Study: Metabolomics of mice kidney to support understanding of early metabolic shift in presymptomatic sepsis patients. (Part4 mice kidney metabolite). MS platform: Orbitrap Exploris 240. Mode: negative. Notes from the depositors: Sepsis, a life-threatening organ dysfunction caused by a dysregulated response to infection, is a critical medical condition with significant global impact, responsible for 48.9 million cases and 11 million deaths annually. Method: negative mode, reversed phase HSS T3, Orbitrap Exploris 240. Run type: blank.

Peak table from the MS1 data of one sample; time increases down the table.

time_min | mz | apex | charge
0.09 | 159.897 | 6.1e4 | -
0.09 | 347.832 | 5.4e4 | -
0.14 | 255.822 | 6.2e4 | -
0.14 | 328.894 | 4.7e4 | -
0.15 | 169.925 | 8.6e4 | -
0.15 | 169.834 | 4.6e4 | -
0.15 | 214.867 | 2.5e4 | -
0.16 | 221.842 | 1.3e5 | -
0.16 | 257.819 | 6.6e4 | -
0.16 | 203.844 | 4.1e4 | -
0.16 | 150.876 | 3.2e4 | -
0.16 | 167.837 | 3.2e4 | -
0.17 | 197.808 | 1.2e5 | -
0.17 | 195.811 | 1.0e5 | -
0.17 | 184.957 | 5.6e4 | -
0.17 | 342.832 | 4.4e4 | -
0.17 | 265.851 | 4.3e4 | -
0.17 | 211.831 | 2.7e4 | -
0.18 | 129.867 | 1.4e5 | -
0.18 | 228.846 | 8.4e4 | -
0.18 | 165.844 | 8.3e4 | -
0.18 | 199.805 | 7.9e4 | -
0.18 | 224.895 | 7.7e4 | -
0.18 | 157.863 | 4.2e4 | -
0.18 | 128.871 | 2.4e4 | -
0.19 | 238.875 | 9.0e4 | -
0.19 | 143.884 | 8.1e4 | -
0.19 | 159.860 | 2.6e4 | -
0.21 | 123.878 | 9.2e4 | -
0.21 | 179.842 | 3.8e4 | -
0.22 | 213.873 | 1.1e5 | -
0.22 | 230.843 | 4.8e4 | -
0.22 | 240.872 | 4.0e4 | -
0.22 | 177.845 | 3.9e4 | -
0.22 | 173.876 | 3.1e4 | -
0.23 | 244.885 | 3.1e4 | -
0.24 | 191.867 | 3.7e4 | -
0.24 | 543.803 | 2.6e4 | -
0.25 | 252.916 | 8.4e4 | -
0.25 | 125.899 | 5.2e4 | -
